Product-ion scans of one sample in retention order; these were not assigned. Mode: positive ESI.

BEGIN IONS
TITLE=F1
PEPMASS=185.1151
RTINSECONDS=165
97.049 113
134.960 68
143.957 63
145.103 128
162.920 48
185.115 999
END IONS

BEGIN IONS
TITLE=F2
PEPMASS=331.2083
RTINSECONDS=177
100.007 63
137.989 61
172.977 75
190.087 43
191.080 61
206.110 39
227.182 41
233.009 47
253.928 65
255.113 45
270.139 79
283.108 97
284.892 41
291.117 146
291.954 61
307.214 61
308.236 57
331.211 999
END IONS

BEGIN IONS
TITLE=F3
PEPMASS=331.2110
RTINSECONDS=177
120.967 464
130.066 452
151.109 297
198.076 428
240.925 357
241.094 999
253.194 321
268.968 285
282.934 452
283.105 797
285.098 285
289.059 404
290.208 559
291.034 297
291.121 500
300.898 321
301.118 500
301.978 452
305.684 547
308.208 333
310.135 452
329.121 404
END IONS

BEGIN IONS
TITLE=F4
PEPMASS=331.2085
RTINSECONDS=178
80.948 90
83.022 120
109.098 76
121.010 106
166.963 110
194.934 70
195.063 76
213.102 60
238.009 73
246.100 83
255.109 113
282.108 129
283.100 143
289.012 106
291.033 90
301.116 93
309.057 53
329.192 80
331.204 999
END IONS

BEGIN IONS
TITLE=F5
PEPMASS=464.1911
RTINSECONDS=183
154.933 51
203.072 261
203.104 47
204.082 63
287.956 56
288.160 999
289.119 54
311.155 61
313.791 83
343.411 58
351.164 54
357.975 47
383.016 54
383.943 71
395.413 59
399.021 51
417.868 75
421.082 68
436.668 52
438.944 63
440.245 56
461.153 49
END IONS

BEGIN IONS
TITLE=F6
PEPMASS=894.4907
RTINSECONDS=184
157.097 129
196.080 136
226.158 230
255.147 129
562.326 129
644.000 152
659.351 217
671.865 136
699.364 136
726.994 142
739.198 175
767.104 178
801.700 149
839.774 139
866.879 136
871.825 178
872.507 210
885.476 126
890.455 213
891.144 139
891.393 217
894.483 999
END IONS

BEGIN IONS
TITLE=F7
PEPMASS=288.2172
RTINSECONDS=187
85.027 472
87.049 29
137.010 50
163.012 83
167.072 44
189.089 50
203.071 40
214.177 55
223.121 62
229.094 50
229.144 107
230.147 44
239.113 55
265.028 53
265.112 51
285.936 48
288.220 999
END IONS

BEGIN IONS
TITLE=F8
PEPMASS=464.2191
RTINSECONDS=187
178.080 59
194.933 55
198.104 59
203.071 57
271.119 93
287.125 53
287.681 79
288.164 111
289.171 79
297.123 230
298.123 67
306.917 69
309.102 59
315.186 49
336.913 57
360.914 49
360.999 49
385.405 49
387.183 49
401.135 57
462.164 61
464.218 999
END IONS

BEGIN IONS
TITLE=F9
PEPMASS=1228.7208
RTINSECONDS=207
86.095 409
120.080 559
136.075 416
189.121 527
284.125 999
656.333 451
656.596 326
1055.375 350
1113.315 385
1174.547 316
1177.328 312
1194.123 371
1210.342 343
1213.125 343
1213.498 305
1216.381 309
1222.580 364
1223.062 562
1223.207 361
1224.256 364
1226.916 330
1227.077 923
END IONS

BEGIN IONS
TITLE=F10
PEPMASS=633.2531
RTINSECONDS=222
87.053 90
105.900 90
182.091 90
203.081 144
215.123 95
229.095 160
240.126 95
253.098 95
255.115 90
268.086 100
286.140 211
299.145 592
300.120 106
300.152 273
327.140 88
370.126 90
381.152 100
427.148 165
450.268 106
520.954 103
582.680 98
633.258 999
END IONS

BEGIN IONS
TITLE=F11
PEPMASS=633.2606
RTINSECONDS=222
184.143 100
225.095 94
233.094 127
234.119 164
255.145 104
256.113 124
298.126 110
299.092 250
299.144 267
300.140 197
333.140 97
386.989 110
395.010 140
427.154 157
429.128 110
447.957 97
532.228 117
552.915 97
556.100 107
558.121 94
573.196 117
633.256 999
END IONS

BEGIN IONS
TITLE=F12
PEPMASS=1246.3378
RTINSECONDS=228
136.079 201
169.098 174
248.125 363
249.125 144
251.102 146
288.155 344
311.176 148
416.212 999
417.217 293
440.213 190
702.338 199
1242.370 184
1242.495 301
1242.603 208
1242.677 228
1242.855 140
1242.916 215
1243.247 182
1243.509 153
1244.654 199
1244.770 142
1244.835 216
END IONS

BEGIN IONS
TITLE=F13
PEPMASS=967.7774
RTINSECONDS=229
120.080 794
129.100 320
130.051 394
136.076 501
138.056 363
147.077 437
169.098 383
248.128 626
288.161 246
398.192 242
416.215 999
417.214 387
702.353 242
874.293 252
890.773 293
910.707 343
915.110 437
944.726 299
946.930 303
956.891 249
963.104 296
965.146 256
END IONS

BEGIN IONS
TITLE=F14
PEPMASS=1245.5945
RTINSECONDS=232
120.079 223
136.075 196
147.077 456
248.125 424
288.152 397
416.210 999
417.222 316
844.038 203
1179.395 192
1189.366 185
1220.148 228
1224.255 237
1233.233 189
1239.526 203
1241.747 196
1242.041 334
1242.209 413
1242.481 282
1242.644 185
1242.896 235
1243.354 374
1243.640 246
END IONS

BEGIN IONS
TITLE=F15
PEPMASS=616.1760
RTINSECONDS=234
176.953 40
212.912 58
225.933 36
244.929 32
285.952 34
288.926 33
291.939 31
413.972 44
415.982 31
478.845 32
498.157 38
512.018 43
524.003 35
540.015 36
540.084 41
557.163 193
558.071 31
558.168 47
558.788 41
596.266 32
614.167 122
616.177 999
END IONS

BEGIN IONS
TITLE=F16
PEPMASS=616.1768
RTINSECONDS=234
183.023 19
206.968 22
212.912 21
229.920 24
274.934 35
289.945 17
292.922 25
475.986 21
477.987 17
496.156 16
497.150 26
498.147 59
499.141 34
539.998 18
556.162 16
557.160 126
558.014 16
558.162 38
559.166 33
609.005 16
614.179 65
616.177 999
END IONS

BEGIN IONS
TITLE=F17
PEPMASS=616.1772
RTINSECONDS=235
206.025 7
230.921 10
246.919 12
292.927 13
313.996 8
322.208 8
335.217 11
349.970 8
391.971 7
393.965 17
437.722 7
455.991 22
498.149 90
499.153 33
525.379 7
555.164 25
557.159 185
558.017 15
558.165 59
559.163 19
614.175 86
616.177 999
END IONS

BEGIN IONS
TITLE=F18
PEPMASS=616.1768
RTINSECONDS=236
165.937 6
204.960 8
228.914 7
229.935 6
290.930 8
445.010 6
472.218 6
475.992 9
483.124 8
496.158 11
498.149 67
499.147 26
513.169 8
515.148 7
556.173 9
557.162 184
558.164 75
559.170 13
590.193 6
600.554 6
614.185 109
616.177 999
END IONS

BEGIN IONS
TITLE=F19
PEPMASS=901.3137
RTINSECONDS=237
129.100 145
130.063 103
186.124 108
230.107 72
243.134 74
557.165 140
614.170 91
615.192 74
616.177 999
617.174 463
618.184 155
627.317 87
632.051 91
647.517 78
815.794 90
827.407 91
862.394 90
866.107 85
877.233 123
886.213 78
891.614 80
896.847 103
END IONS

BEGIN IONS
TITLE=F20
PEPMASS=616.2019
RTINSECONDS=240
167.937 84
265.151 97
312.274 88
395.963 99
396.783 74
413.979 103
467.324 76
475.257 70
497.143 132
498.146 342
499.149 142
500.148 113
521.573 124
528.152 74
531.293 76
540.017 173
556.177 99
557.167 999
558.018 113
558.167 360
559.158 140
614.181 424
END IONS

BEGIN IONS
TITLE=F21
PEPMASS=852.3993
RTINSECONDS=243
84.043 91
86.094 112
129.102 109
201.122 78
249.159 81
285.085 81
437.194 999
438.201 144
455.248 81
692.353 82
755.822 83
812.057 82
814.917 126
820.476 71
821.782 69
829.877 120
836.251 84
839.720 91
847.667 74
847.863 76
849.802 102
850.151 77
END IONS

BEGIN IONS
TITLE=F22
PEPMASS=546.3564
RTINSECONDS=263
86.093 37
104.107 264
105.108 41
184.072 510
199.029 37
214.072 38
237.183 41
255.231 37
256.092 33
258.112 57
363.293 34
387.211 33
396.956 40
417.147 47
444.115 33
469.271 42
483.746 45
507.120 36
528.339 103
530.397 34
544.331 34
546.360 999
END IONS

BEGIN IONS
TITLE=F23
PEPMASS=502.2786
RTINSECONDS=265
185.012 50
203.175 47
216.061 53
317.214 68
339.295 159
340.295 49
357.205 46
363.296 46
368.189 50
378.334 39
379.291 46
382.209 41
438.928 49
439.281 39
441.248 151
442.250 73
450.028 37
459.179 44
459.248 999
460.217 47
460.259 156
461.139 61
END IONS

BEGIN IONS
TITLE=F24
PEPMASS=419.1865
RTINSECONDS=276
123.116 152
146.978 83
188.927 75
219.940 57
242.889 115
257.232 86
263.229 100
296.794 66
300.065 55
321.097 57
321.146 115
333.935 115
346.795 52
358.189 89
374.720 52
417.333 52
419.183 999
END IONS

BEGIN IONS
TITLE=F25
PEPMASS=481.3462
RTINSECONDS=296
85.099 144
111.120 100
231.181 127
255.293 121
291.233 139
300.791 136
305.242 100
337.245 100
339.253 197
341.000 124
355.245 121
401.340 141
411.341 124
412.323 100
419.331 121
430.257 100
445.332 150
447.333 103
449.364 189
472.801 133
479.350 183
481.350 999
END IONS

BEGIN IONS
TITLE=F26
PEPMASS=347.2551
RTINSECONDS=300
121.105 93
156.946 75
261.015 79
261.183 51
345.236 66
347.258 999
END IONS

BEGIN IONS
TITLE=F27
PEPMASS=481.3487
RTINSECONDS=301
137.128 51
175.147 49
235.165 40
274.262 40
279.229 40
291.229 53
337.238 48
339.250 221
390.344 40
405.251 49
405.333 51
415.373 48
416.116 46
423.346 104
429.352 114
431.345 50
447.063 47
447.356 63
448.346 46
465.304 55
479.344 125
481.350 999
END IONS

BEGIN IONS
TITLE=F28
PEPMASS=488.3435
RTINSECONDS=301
81.068 294
155.142 390
179.100 288
211.081 322
221.155 240
261.185 329
291.231 650
292.236 267
299.266 370
300.261 281
321.209 274
359.268 253
414.379 260
425.263 253
425.347 458
428.361 274
431.347 458
432.361 322
467.314 363
467.373 418
485.326 623
488.346 999
END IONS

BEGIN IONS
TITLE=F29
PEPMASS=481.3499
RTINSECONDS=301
119.080 27
143.109 27
217.198 36
246.230 28
279.236 38
291.229 33
298.136 29
300.806 28
302.237 30
328.836 28
331.207 30
339.250 118
383.730 29
419.360 30
431.356 50
447.351 32
463.343 33
465.359 41
478.386 43
479.332 213
479.374 76
481.351 999
END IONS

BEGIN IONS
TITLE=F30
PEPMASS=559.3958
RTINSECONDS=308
111.079 74
137.130 113
157.082 72
171.101 76
172.104 62
184.103 74
186.979 62
239.171 78
283.109 66
293.078 62
312.012 92
338.246 74
345.958 72
367.255 62
416.291 60
520.305 76
543.401 100
556.373 96
557.307 82
557.375 347
557.451 90
559.399 999
END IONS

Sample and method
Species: Homo sapiens
MS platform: maXis
Title: DrugMetabolism
MassIVE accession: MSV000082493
